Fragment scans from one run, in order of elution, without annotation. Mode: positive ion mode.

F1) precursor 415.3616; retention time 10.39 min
strong (>30%): 151.0766
medium (5-30%): 152.0805 177.0916 191.1096 205.1253
weak (<5%): 135.0853 150.0725 165.0916 178.0966 415.3647

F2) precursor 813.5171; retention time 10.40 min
strong (>30%): 184.0754 813.5157
medium (5-30%): 186.1287 533.2784 535.2811 634.5873 635.5841 652.5935 653.5999
weak (<5%): 278.2511 337.2815 505.3277 534.2703 597.4927 616.5651 636.5886 780.5566 811.5964

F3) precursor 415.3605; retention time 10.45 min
strong (>30%): 151.0771
medium (5-30%): 152.0804 153.0567 177.0925 191.1088 205.1244
weak (<5%): 135.0812 137.0604 149.0981 150.0685

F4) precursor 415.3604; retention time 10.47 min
strong (>30%): 151.0769
medium (5-30%): 150.0686 152.0815 153.0583 177.0924 191.1080 415.3560
weak (<5%): 123.0823 137.0617 205.1239

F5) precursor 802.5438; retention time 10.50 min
strong (>30%): 146.9834 619.4759 620.4795 743.4697 744.4727 802.5436
medium (5-30%): 86.0978 184.0752 597.4932 598.4970 621.4835 745.4760 799.5386 800.5478
weak (<5%): 164.9944 465.2412 599.5009

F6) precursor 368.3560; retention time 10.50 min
strong (>30%): 282.3192 326.3470
medium (5-30%): 283.3198 308.3317 324.3267 327.3499 368.3514
weak (<5%): 284.3267 312.3317

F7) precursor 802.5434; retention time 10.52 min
strong (>30%): 146.9836 619.4765 620.4792 743.4705 744.4743 802.5441
medium (5-30%): 86.0982 164.9943 184.0758 597.4954 598.4981 621.4849 745.4772 799.5472
weak (<5%): 463.2222 465.2422 599.4988 800.5464

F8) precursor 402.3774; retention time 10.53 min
strong (>30%): 150.0934 402.3773
medium (5-30%): 132.0830 133.0894 151.0961

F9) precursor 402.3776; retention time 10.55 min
strong (>30%): 150.0931 402.3765
medium (5-30%): 132.0827 133.0873 151.0963 332.3321
weak (<5%): 85.1036 135.1002 150.0592

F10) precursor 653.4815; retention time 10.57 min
strong (>30%): 653.4814
medium (5-30%): 317.2115 373.2389
weak (<5%): 318.2155 337.2773 338.2816 359.2600 374.2426 613.4867

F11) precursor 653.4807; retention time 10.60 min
strong (>30%): 653.4809
medium (5-30%): 317.2121 373.2390
weak (<5%): 259.2122 318.2154 337.2769 338.2803 359.2612 374.2415

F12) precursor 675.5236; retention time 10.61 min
strong (>30%): 675.5228
medium (5-30%): 335.2217 673.5069
weak (<5%): 184.0746 336.2234 341.3087 391.2482 392.2489 574.5011 672.4987

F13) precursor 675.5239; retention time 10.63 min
strong (>30%): 675.5224
medium (5-30%): 335.2212 391.2476
weak (<5%): 184.0773 336.2303 341.3124 392.2525 613.4948 672.5032 673.5218

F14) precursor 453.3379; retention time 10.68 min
strong (>30%): 187.0384
medium (5-30%): 188.0420 205.0487 453.3377

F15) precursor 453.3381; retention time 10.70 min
strong (>30%): 187.0384
medium (5-30%): 188.0414 205.0494 453.3375

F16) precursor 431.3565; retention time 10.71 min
strong (>30%): 151.0770 165.0928 167.0720
medium (5-30%): 137.0611 149.0977 163.1133 165.0568 177.0927 179.0710 189.0928 191.1096 193.0876 203.1086 205.1249 207.1036 219.1407 429.3783 431.3584

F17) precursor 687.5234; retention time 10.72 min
strong (>30%): 687.5234
medium (5-30%): 349.2389 405.2632 547.4754
weak (<5%): 123.1174 184.0791 211.2078 339.2909 340.2952 350.2409 406.2684 548.4773 549.4786

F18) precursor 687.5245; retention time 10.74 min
strong (>30%): 687.5237
medium (5-30%): 349.2388 405.2648 547.4762 548.4838
weak (<5%): 111.1174 184.0783 313.2700 339.2957 350.2436 351.2540 406.2679 549.4797 684.4525 685.4572

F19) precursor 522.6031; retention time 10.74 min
strong (>30%): 508.4567 522.6027
medium (5-30%): 496.4550 509.4596
weak (<5%): 146.0632 160.0788 186.0929 270.3182 497.4608

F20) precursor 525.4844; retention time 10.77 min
strong (>30%): 496.4570 508.4576 509.4597 522.6036 523.6063
medium (5-30%): 160.0782 497.4613 510.4636
weak (<5%): 498.4654

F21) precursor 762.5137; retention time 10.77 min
strong (>30%): 120.9679 164.0106 599.5098 621.4939 622.4963 719.4708 762.5142
medium (5-30%): 182.0222 184.0742 263.2390 439.2299 457.2387 600.5123 623.5040 720.4766 721.4775
weak (<5%): 601.5053 639.5002

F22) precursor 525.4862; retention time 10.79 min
strong (>30%): 496.4577 508.4581 522.6045 523.6072
medium (5-30%): 160.0788 497.4634 509.4619 510.4698

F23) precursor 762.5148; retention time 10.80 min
strong (>30%): 164.0112 599.5120 621.4952 622.4993 719.4693 762.5146
medium (5-30%): 120.9681 439.2311 600.5161 720.4739
weak (<5%): 146.0004 182.0236 263.2387 440.2338 457.2375 601.5135 623.5015 639.5026

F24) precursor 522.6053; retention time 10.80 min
strong (>30%): 508.4580 522.6047
medium (5-30%): 160.0792 496.4580 497.4621 509.4613
weak (<5%): 174.0949 270.3199

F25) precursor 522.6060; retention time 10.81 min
strong (>30%): 522.6052
medium (5-30%): 496.4588 508.4578 509.4644
weak (<5%): 160.0797 186.0938 200.1085 270.3229 381.3366 497.4641

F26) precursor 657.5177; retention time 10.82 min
strong (>30%): 655.5005 657.5144
medium (5-30%): 319.2276 375.2591
weak (<5%): 376.2616

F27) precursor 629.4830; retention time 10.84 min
strong (>30%): 629.4835
weak (<5%): 317.2112 373.2354 374.2509

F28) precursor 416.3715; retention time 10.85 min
strong (>30%): 151.0775 416.3705
medium (5-30%): 150.0701 152.0833 177.0938 191.1098
weak (<5%): 123.0818

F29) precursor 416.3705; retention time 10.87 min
strong (>30%): 151.0775
medium (5-30%): 150.0699 152.0825 177.0930 191.1094 416.3705

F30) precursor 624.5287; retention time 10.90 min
strong (>30%): 622.0364
medium (5-30%): 540.0121
weak (<5%): 477.9927 558.0219

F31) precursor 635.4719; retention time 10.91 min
strong (>30%): 635.4728
medium (5-30%): 335.2624 339.2958 351.2621 357.2484 615.5062 632.4809
weak (<5%): 147.1178 277.2191 283.2692 301.2258 302.2210 336.2669 340.3003 601.5266 633.4750 633.5099

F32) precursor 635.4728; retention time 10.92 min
strong (>30%): 635.4729
medium (5-30%): 277.2223 335.2615 339.2915
weak (<5%): 121.1034 135.1184 149.1349 301.2169 333.2491 337.2765 340.3020 351.2505 352.2610 357.2442 586.5419 615.5063 632.5484 633.4595

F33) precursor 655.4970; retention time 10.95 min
strong (>30%): 655.4989
medium (5-30%): 317.2117 373.2408
weak (<5%): 151.1526 259.2100 277.2150 318.2179 319.2206 339.2956 340.2985 351.2586 374.2437 652.4805 653.3823

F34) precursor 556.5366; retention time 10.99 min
strong (>30%): 160.0777
medium (5-30%): 161.0804 177.1038 256.2657 264.2719 265.2609 282.2826 283.2868 300.2932 318.3051 520.5126 538.4716 538.5262 539.5294
weak (<5%): 252.2718 301.2959 556.5358

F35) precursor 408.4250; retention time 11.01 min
strong (>30%): 408.4237
medium (5-30%): 156.1397
weak (<5%): 71.0893 85.1026 128.1462 138.1321 139.1362 152.1436 157.1442 186.2247 242.2926 324.3313 380.4331 390.4134

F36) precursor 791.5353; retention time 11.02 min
strong (>30%): 339.2910 791.5330
medium (5-30%): 184.0767 337.2772 338.2790 340.2976 511.2932 535.2866 601.5223 619.5400
weak (<5%): 599.5071 602.5235

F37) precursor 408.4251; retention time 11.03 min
strong (>30%): 408.4244
medium (5-30%): 156.1404
weak (<5%): 72.0456 128.1530 138.1348 152.1468 157.1486 186.2257 200.2032 306.3180 308.3436 324.3254 380.4326

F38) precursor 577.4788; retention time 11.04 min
strong (>30%): 577.4760
medium (5-30%): 160.0777
weak (<5%): 95.0865 282.2825 310.3069 575.4039

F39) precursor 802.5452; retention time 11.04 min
strong (>30%): 146.9836 184.0756 597.4922 619.4765 620.4788 622.5862 640.5967 743.4703 744.4728 802.5447
medium (5-30%): 86.0989 280.2661 598.4958 604.5743 623.5834 641.5974 784.5903 799.4918

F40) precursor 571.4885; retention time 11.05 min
strong (>30%): 174.0579 176.0734 191.0833
medium (5-30%): 146.0602 162.0575 173.0744 175.0618 175.0886 192.0865 193.0994 553.4822 569.4777 571.4882
weak (<5%): 155.0661 163.0618 177.0765 554.4504

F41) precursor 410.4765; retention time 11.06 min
strong (>30%): 410.4771
medium (5-30%): 408.4243
weak (<5%): 156.1395

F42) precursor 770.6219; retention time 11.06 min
strong (>30%): 262.2561 572.5447
medium (5-30%): 184.0746 233.2317 245.2303 250.2578 263.2591 280.2670 328.3238 560.5502 573.5490 574.5588 590.5552 591.5626 597.4932 598.4968 752.6068 753.6078

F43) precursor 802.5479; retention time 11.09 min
strong (>30%): 146.9831 184.0751 597.4950 619.4764 620.4772 743.4716 744.4714 802.5428
medium (5-30%): 86.0990 280.2661 598.4956 621.4825 622.5845 623.5854 640.5928 641.5963 799.4926 800.4948

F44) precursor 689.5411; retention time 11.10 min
strong (>30%): 689.5396
medium (5-30%): 384.3320 385.3334 386.3449 387.3482 403.3668 647.3773 668.6213
weak (<5%): 349.2429 356.3107 388.3513 401.3597 402.3605 404.3755 405.2654 547.4721 648.3728 669.6177

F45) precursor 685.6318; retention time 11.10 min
strong (>30%): 384.3314 386.3447 387.3521
medium (5-30%): 105.0712 355.3039 385.3350 388.3543 401.3583 402.3669 403.3714 404.3751 513.2588 667.6180 668.6215
weak (<5%): 384.2773 569.3275 647.3706

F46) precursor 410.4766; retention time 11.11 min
strong (>30%): 408.4243 410.4762
medium (5-30%): 156.1399 242.2523
weak (<5%): 138.1297 186.1865 200.2029 214.2211 242.2827 334.3533

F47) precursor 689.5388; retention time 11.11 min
strong (>30%): 689.5383
medium (5-30%): 349.2378 385.3319 386.3467 387.3502 405.2651
weak (<5%): 105.0715 384.3343 401.3555 403.3721 404.3800 406.2695 547.4858 647.3714 668.6180

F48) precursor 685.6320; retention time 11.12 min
strong (>30%): 384.3311 386.3469
medium (5-30%): 105.0727 131.0894 341.3054 349.2406 355.3022 385.3317 387.3483 401.3551 402.3586 403.3723 405.2680 547.4720 647.3729 667.6143 668.6202 683.4504

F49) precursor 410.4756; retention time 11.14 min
strong (>30%): 410.4760
medium (5-30%): 186.1885 408.4240
weak (<5%): 109.1027 156.1406 158.1558 159.1192 161.1374 172.1709 242.2867 270.3197

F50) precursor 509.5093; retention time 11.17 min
strong (>30%): 254.2520 282.2828
medium (5-30%): 226.2189 253.2667 255.2545 271.2767 272.2801 281.2982 283.2833 299.3086 300.3135 310.3155
weak (<5%): 507.3424 509.5164

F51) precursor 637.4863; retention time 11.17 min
strong (>30%): 637.4865

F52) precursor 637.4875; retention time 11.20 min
strong (>30%): 637.4849
medium (5-30%): 637.4053

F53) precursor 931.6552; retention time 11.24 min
strong (>30%): 931.6567
medium (5-30%): 621.4307

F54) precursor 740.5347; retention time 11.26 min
strong (>30%): 599.5111 600.5154
medium (5-30%): 263.2415 601.5170
weak (<5%): 306.2852 337.2803

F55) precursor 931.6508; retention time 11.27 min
strong (>30%): 931.6439
weak (<5%): 99.0824 533.3272 591.3757

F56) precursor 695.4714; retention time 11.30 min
strong (>30%): 597.4944 598.4965
medium (5-30%): 81.0714 135.1191 155.0113 261.2239 263.2383 335.2643 337.2807 338.2807 599.5009
weak (<5%): 107.0876 109.1016 121.1021 123.1164 149.1346 245.2322 317.2509

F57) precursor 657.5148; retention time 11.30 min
strong (>30%): 657.5139
weak (<5%): 317.2149 341.3108 373.2401 654.4306

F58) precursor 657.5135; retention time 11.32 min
strong (>30%): 657.5128
medium (5-30%): 317.2125
weak (<5%): 318.2116 341.3101 373.2386

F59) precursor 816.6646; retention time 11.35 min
strong (>30%): 280.2671 636.5991 637.6027 654.6087
medium (5-30%): 245.2291 262.2556 263.2461 281.2668 298.2772 316.2843 356.3577 600.5798 618.5894 619.5888 638.6035 655.6119 656.6152
weak (<5%): 814.5439

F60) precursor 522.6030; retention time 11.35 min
strong (>30%): 522.6030
medium (5-30%): 506.5363
weak (<5%): 254.2879 256.2651 270.3191 282.3251 496.4693 507.5484 508.4659

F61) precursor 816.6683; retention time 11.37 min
strong (>30%): 280.2663 636.6000 637.6041 654.6088
medium (5-30%): 245.2294 262.2563 263.2455 281.2685 298.2784 316.2882 356.3543 618.5888 619.5915 638.6127 655.6123
weak (<5%): 299.2800 600.5810 815.0384

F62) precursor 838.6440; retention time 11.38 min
strong (>30%): 838.6476

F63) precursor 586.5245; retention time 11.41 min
strong (>30%): 306.2833
medium (5-30%): 307.2841 308.2927 324.2935
weak (<5%): 558.0219 583.5104

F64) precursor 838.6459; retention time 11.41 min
strong (>30%): 838.6463
weak (<5%): 599.5148 835.5922

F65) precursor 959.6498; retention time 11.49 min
strong (>30%): 959.6511
weak (<5%): 87.0476 115.0791 186.1257 200.1265 475.2875 533.3433 707.4596 881.5938 937.6271 939.6473 957.6716

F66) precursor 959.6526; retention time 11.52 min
strong (>30%): 959.6543
weak (<5%): 854.5958 957.6650

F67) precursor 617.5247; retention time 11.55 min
strong (>30%): 59.2968 540.0158
medium (5-30%): 599.5049

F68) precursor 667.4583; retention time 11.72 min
strong (>30%): 667.4602
medium (5-30%): 510.5693

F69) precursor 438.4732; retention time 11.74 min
strong (>30%): 438.4751
medium (5-30%): 184.1717 436.4554
weak (<5%): 214.2225 242.2533

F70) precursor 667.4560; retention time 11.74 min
strong (>30%): 667.4592
medium (5-30%): 510.5729

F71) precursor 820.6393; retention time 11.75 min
strong (>30%): 820.6365
weak (<5%): 820.4365

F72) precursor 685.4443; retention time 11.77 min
strong (>30%): 685.4446

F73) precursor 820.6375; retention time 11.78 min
strong (>30%): 820.6380
weak (<5%): 154.1010 156.1168 156.1412 162.1066 163.1013 164.1143 663.4639

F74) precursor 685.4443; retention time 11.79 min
strong (>30%): 685.4444

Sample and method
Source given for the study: food metagenome
Mass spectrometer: maXis
Sample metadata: extract: ethanol-water (19:1); method: C18 reverse phase UHPLC, ESI positive, Bruker maXis impact HD; setting: solid material, frozen; food category: food_source_plant; material: Walnuts
Dataset: GFOP - Food - Beverage - Data set 1
Keywords: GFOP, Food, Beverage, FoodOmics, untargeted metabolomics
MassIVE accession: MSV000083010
